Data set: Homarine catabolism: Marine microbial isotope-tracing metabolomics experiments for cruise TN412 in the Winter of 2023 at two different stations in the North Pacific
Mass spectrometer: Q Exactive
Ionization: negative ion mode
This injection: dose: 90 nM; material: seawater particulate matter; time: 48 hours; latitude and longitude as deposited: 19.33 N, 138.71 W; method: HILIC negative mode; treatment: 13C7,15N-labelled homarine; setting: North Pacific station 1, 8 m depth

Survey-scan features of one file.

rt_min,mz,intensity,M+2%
12.18,121.028,8.8e5,-
12.23,341.109,4.6e5,-
12.34,61.987,1.8e6,-
12.40,106.040,4.6e5,-
12.40,294.904,2.2e5,-
12.47,162.959,5.3e5,-
12.47,188.939,3.9e5,-
12.48,61.987,1.8e6,-
12.53,228.932,4.6e5,-
12.53,104.034,3.4e5,-
12.59,106.040,6.0e5,-
12.70,106.040,5.6e5,-
12.72,168.027,6.4e5,8
12.73,146.045,3.7e6,6
12.73,147.042,5.4e5,-
12.73,102.055,4.9e5,-
12.73,152.059,3.6e5,-
12.73,151.062,3.2e5,-
12.73,208.020,2.5e5,-
12.75,128.034,4.6e5,-
12.85,61.987,1.8e6,-
12.87,106.040,1.1e6,-
12.87,83.024,2.9e5,-
12.87,107.035,2.7e5,-
12.87,109.040,2.5e5,-
12.89,317.055,3.6e5,-
12.95,61.987,1.6e6,-
12.95,80.964,5.7e5,-
12.96,132.029,5.3e5,-
13.04,61.001,3.3e5,-
13.07,61.987,1.7e6,-
13.19,106.040,7.3e5,-
13.20,61.001,2.6e5,-
13.27,61.987,1.6e6,-
13.36,147.029,3.0e5,-
13.38,117.018,7.9e5,-
13.39,106.040,4.7e5,-
13.41,133.013,9.3e5,-
13.52,106.040,2.9e5,-
13.73,106.040,5.1e5,-
13.81,61.987,1.5e6,-
13.84,103.003,2.9e5,-
13.87,175.024,5.1e5,-
13.87,106.040,4.5e5,-
14.00,133.013,1.3e6,4
14.00,179.055,3.9e5,-
14.00,61.001,3.1e5,-
14.03,165.019,6.8e5,-
14.03,121.028,2.6e5,-
14.08,106.040,1.1e6,-
14.08,107.035,2.7e5,-
14.08,83.024,2.4e5,-
14.22,61.001,3.2e5,-
14.26,106.040,4.9e5,-
14.28,162.959,1.4e6,-
14.28,268.925,2.4e5,-
14.29,228.932,9.6e5,-
14.29,400.868,6.4e5,-
14.29,294.904,6.2e5,-
14.29,334.897,5.2e5,-
14.31,61.987,1.5e6,-
14.31,122.967,7.7e5,-
14.31,188.939,6.0e5,-
14.31,166.957,3.0e5,-
14.37,106.040,5.9e5,-
14.39,135.944,3.0e5,-
14.45,80.964,5.4e5,-
14.59,61.001,3.9e5,-
14.62,61.987,1.4e6,-
14.62,80.964,4.8e5,-
14.64,90.970,3.3e5,-
14.82,94.992,3.8e5,-
14.87,61.987,1.3e6,-
14.92,158.934,2.8e5,-
14.92,106.040,2.4e5,-
14.95,80.964,5.6e5,-
14.95,336.859,3.7e5,-
15.00,88.987,3.5e5,-
15.01,62.996,6.7e6,-
15.01,80.964,6.7e5,-
15.03,81.952,3.3e5,-
15.04,97.958,8.2e6,-
15.04,96.712,9.4e5,-
15.06,96.959,1.0e9,5
15.06,194.927,1.5e8,2
15.06,195.926,2.6e6,-
15.06,213.073,3.7e5,-
15.07,176.916,2.1e6,-
15.07,124.003,3.6e5,-
15.09,79.956,4.5e6,-
15.09,292.895,1.5e6,-
15.09,97.206,9.1e5,-
15.10,196.923,1.3e7,-
15.10,216.909,2.0e6,-
15.10,96.942,1.8e6,-
15.10,314.877,5.4e5,-
15.12,61.996,1.0e6,-
15.13,96.934,2.9e5,-
15.15,61.001,1.0e6,-
15.15,61.115,3.4e5,-
15.22,61.995,9.2e6,-
15.22,198.919,2.6e5,-
15.24,73.028,3.1e5,-
15.24,87.044,2.6e5,-
15.25,96.977,9.5e5,-
15.25,214.080,2.3e5,-
15.27,61.987,1.6e6,-
15.27,61.001,6.3e5,-
15.27,115.075,4.0e5,-
15.27,174.937,3.8e5,-
15.27,75.008,2.8e5,-
15.30,96.870,2.4e5,-
15.32,88.987,2.1e6,-
15.33,283.264,2.5e5,-
15.41,214.081,2.3e5,-
15.62,336.859,4.0e5,-
15.68,118.941,6.7e5,-
15.70,83.024,2.6e5,-
15.72,106.040,6.8e5,-
15.84,61.987,1.3e6,-
15.90,61.002,2.9e5,-
15.94,61.987,1.2e6,-
15.94,175.024,6.0e5,-
15.94,106.040,4.4e5,-
15.94,209.009,4.0e5,-
16.00,94.992,6.2e5,-
16.08,166.054,2.7e5,-
16.15,106.040,7.7e5,-
16.16,109.040,2.8e5,-
16.39,116.927,2.8e5,-
16.49,61.987,2.3e6,-
16.49,118.941,2.1e6,-
16.49,100.984,1.3e6,-
16.49,122.967,1.2e6,-
16.49,158.934,1.0e6,-
16.49,166.957,5.6e5,-
16.49,188.939,5.5e5,-
16.49,162.959,4.9e5,-
16.49,224.906,4.1e5,-
16.49,80.011,4.0e5,-
16.49,228.932,3.3e5,-
16.49,80.916,2.7e5,-
16.49,264.899,2.2e5,-
16.49,144.975,2.2e5,-
16.50,61.001,4.2e5,-
16.61,94.979,7.0e5,-
16.66,61.987,1.1e6,-
16.66,116.927,4.3e5,-
16.68,80.964,4.9e5,-
16.91,61.987,9.7e5,-
17.00,61.987,1.0e6,-
17.17,94.979,6.0e5,-
17.17,116.927,4.8e5,-
17.28,94.979,6.4e5,-
17.28,83.024,3.3e5,-
17.34,61.987,1.0e6,-
17.40,106.040,8.7e5,-
17.47,165.019,2.2e5,-
17.48,61.987,1.1e6,-
17.48,209.009,5.7e5,-
17.51,61.001,2.5e5,-
17.56,106.040,8.3e5,-
17.56,109.040,2.6e5,-
17.72,116.927,9.3e5,-
17.77,107.035,3.3e5,-
17.80,80.964,4.4e5,-
17.88,61.987,1.0e6,-
17.88,120.971,2.9e5,-
17.91,94.979,6.3e5,-
17.96,106.040,4.7e5,-
18.08,112.936,2.8e5,-
18.11,96.959,5.7e5,-
18.13,61.987,1.0e6,-
18.16,80.964,7.0e5,-
18.19,106.040,6.5e5,-
18.19,61.996,4.9e5,-
18.24,96.959,5.1e5,-
18.27,61.987,1.1e6,-
18.41,61.001,3.5e5,-
18.46,61.987,9.7e5,-
18.54,61.001,2.7e5,-
18.62,61.987,1.0e6,-
18.62,106.040,5.4e5,-
18.68,137.940,3.3e5,-
18.71,135.944,7.5e5,-
18.79,61.987,1.0e6,-
18.79,172.970,2.4e5,-
18.80,80.964,5.8e5,-
18.87,61.987,1.0e6,-
18.93,120.971,3.4e5,-
18.94,61.987,9.9e5,-
18.96,106.040,5.0e5,-
19.01,61.001,4.7e5,-
19.10,96.959,1.7e6,-
19.10,118.941,8.8e5,-
19.10,162.959,3.0e5,-
19.12,61.001,3.8e5,-
19.13,238.892,3.3e6,-
19.13,280.861,6.3e5,-
19.13,260.874,5.7e5,-
19.13,158.925,4.9e5,-
19.13,282.856,2.7e5,-
19.13,358.838,2.4e5,-
19.15,116.927,4.1e5,-
19.38,80.964,5.4e5,-
19.42,61.987,9.5e5,-
19.65,120.971,3.6e5,-
19.68,61.001,2.8e5,-
19.70,61.987,9.1e5,-
19.79,61.987,9.2e5,-
19.79,61.001,3.2e5,-
19.90,106.040,8.4e5,-
19.90,83.024,2.8e5,-
19.90,109.040,2.3e5,-
19.97,94.979,5.0e5,-
19.98,61.996,4.7e5,-
20.09,61.987,9.1e5,-
20.25,61.987,9.6e5,-
20.36,61.987,8.7e5,-
20.50,61.115,2.2e5,-
20.56,106.040,2.2e6,-
20.56,109.040,6.0e5,-
20.56,83.024,5.9e5,-
20.56,107.035,5.4e5,-
20.56,132.056,4.0e5,-
20.56,91.029,3.1e5,-
20.56,68.013,2.9e5,-
20.56,65.013,2.7e5,-
20.56,145.051,2.5e5,-
20.69,61.987,7.8e5,-
20.83,61.987,7.7e5,-
20.91,61.987,8.3e5,-
21.02,61.987,7.7e5,-
21.04,61.001,2.9e5,-
21.13,135.944,7.7e5,-
21.16,115.075,2.8e5,-
21.21,61.987,7.7e5,-
21.27,109.040,3.9e5,-
21.27,107.035,2.9e5,-
21.40,61.001,3.6e5,-
21.45,61.987,8.0e5,-
21.59,137.940,3.4e5,-
21.66,61.001,3.9e5,-
21.70,61.987,8.4e5,-
21.81,61.996,4.6e5,-
21.86,118.008,2.8e5,-
21.92,107.035,3.2e5,-
21.94,106.040,1.3e6,-
21.94,83.024,4.8e5,-
21.94,109.040,4.4e5,-
21.94,120.971,4.3e5,-
21.94,91.029,2.6e5,-
21.97,61.987,1.0e6,-
21.97,96.959,1.0e6,-
21.97,100.984,6.3e5,-
21.97,122.967,3.7e5,-
22.27,61.987,7.9e5,-
22.29,120.971,4.2e5,-
22.38,61.987,8.1e5,-
22.46,61.987,8.4e5,-
22.68,61.001,2.6e5,-
22.73,96.959,2.6e6,-
22.73,61.987,1.4e6,-
22.73,162.959,1.3e6,-
22.73,100.984,1.2e6,-
22.73,122.967,8.0e5,-
22.73,228.932,8.0e5,-
22.73,118.941,6.2e5,-
22.73,188.939,5.4e5,-
22.73,166.957,4.5e5,-
22.73,144.975,2.7e5,-
22.85,61.987,7.3e5,-
22.90,96.959,1.0e6,-
22.90,100.984,8.1e5,-
22.90,122.967,5.9e5,-
22.90,162.959,5.0e5,-
22.90,228.932,3.6e5,-
22.90,166.957,2.8e5,-
22.90,188.939,2.6e5,-
23.07,90.970,4.7e5,-
23.15,154.971,4.9e5,-
23.18,61.987,5.8e5,-
23.20,90.970,5.5e5,-
23.20,61.001,2.9e5,-
23.24,90.970,5.8e5,-
23.24,92.024,2.2e5,-
23.27,61.995,4.6e6,-
23.29,136.051,2.6e5,-
23.35,61.001,2.6e5,-
23.44,61.987,5.9e5,-
23.44,136.051,5.0e5,-
23.51,90.970,5.3e5,-
23.54,120.971,5.7e5,-
23.55,122.035,6.3e5,-
23.61,61.987,5.5e5,-
23.65,120.971,5.5e5,-
23.65,82.029,5.4e5,-
23.65,92.024,5.2e5,-
23.65,113.035,2.8e5,-
23.69,80.964,5.3e5,-
23.71,94.992,4.6e6,-
23.71,108.019,4.9e5,-
23.71,113.034,3.7e5,-
23.72,98.024,8.8e5,-
23.72,134.035,6.3e5,-
23.74,107.024,8.5e5,-
23.74,61.987,7.2e5,-
23.74,96.008,4.4e5,-
23.74,81.045,4.2e5,-
23.79,82.029,7.8e5,-
23.79,108.019,5.8e5,-
23.80,66.009,5.1e5,-
23.83,107.035,1.5e6,-
23.83,86.024,1.2e6,-
23.83,96.008,7.4e5,-
23.85,106.040,5.8e6,-
23.85,109.040,4.9e6,-
23.85,91.029,2.4e6,11
23.85,122.035,2.2e6,-
23.85,136.051,1.7e6,-
23.85,92.024,1.6e6,-
23.85,107.024,1.5e6,-
23.85,65.013,1.5e6,-
23.85,95.024,1.4e6,-
23.85,134.035,1.1e6,-
23.85,125.035,1.1e6,-
23.85,132.056,1.1e6,-
23.85,105.045,9.6e5,-
23.85,111.019,8.9e5,-
23.85,66.009,8.8e5,-
23.85,99.019,8.7e5,-
23.85,108.019,8.4e5,-
23.85,119.024,7.1e5,-
23.85,137.035,7.0e5,-
23.85,110.035,7.0e5,-
23.85,93.008,6.9e5,-
23.85,145.051,6.6e5,15
23.85,81.045,6.5e5,-
23.85,124.051,5.7e5,-
23.85,90.009,4.8e5,-
23.85,120.056,4.8e5,-
23.85,123.055,4.7e5,-
23.85,123.019,4.1e5,-
23.85,130.040,4.1e5,-
23.85,149.046,3.9e5,-
23.85,131.035,3.8e5,-
23.85,160.051,3.8e5,-
23.85,84.019,3.5e5,-
23.85,133.040,3.4e5,-
23.85,162.067,3.3e5,-
23.85,116.024,3.3e5,-
23.85,179.057,3.2e5,-
23.85,120.019,3.1e5,-
23.85,133.051,3.1e5,-
23.85,82.040,3.1e5,-
23.85,110.024,3.0e5,-
23.85,189.078,3.0e5,-
23.85,159.067,3.0e5,-
23.85,187.062,2.9e5,-
23.85,193.073,2.7e5,-
23.85,151.050,2.7e5,-
23.85,135.019,2.6e5,-
23.85,173.046,2.6e5,-
23.85,135.055,2.5e5,-
23.85,157.051,2.4e5,-
23.85,205.073,2.4e5,-
23.85,153.030,2.2e5,-
23.86,82.029,1.2e6,-
23.86,80.964,6.0e5,-
23.88,61.987,6.3e5,-
23.88,61.001,3.6e5,-
23.94,107.024,1.1e6,-
23.94,82.029,1.0e6,-
23.99,80.964,5.7e5,-
24.02,98.024,1.5e6,-
24.02,95.024,1.1e6,-
24.02,75.008,7.3e5,-
24.02,100.984,6.0e5,-
24.02,105.045,5.7e5,-
24.05,80.964,5.6e5,-
24.15,98.024,1.4e6,-
24.15,141.030,2.6e5,-
24.24,136.051,1.0e6,-
24.35,80.964,6.6e5,-
24.35,61.001,4.9e5,-
24.36,80.011,9.6e5,-
24.40,176.046,3.6e5,-
24.41,266.929,3.8e5,-
24.41,87.008,2.9e5,-
24.41,143.107,2.5e5,-
24.41,93.033,2.5e5,-
24.44,120.019,3.3e5,-
24.46,76.003,3.7e5,-
24.46,200.957,2.7e5,-
24.49,185.971,2.5e5,-
24.50,126.030,4.0e5,-
24.50,661.451,3.5e5,-
24.52,440.888,5.2e5,-
24.52,419.866,3.3e5,-
24.52,800.770,3.3e5,-
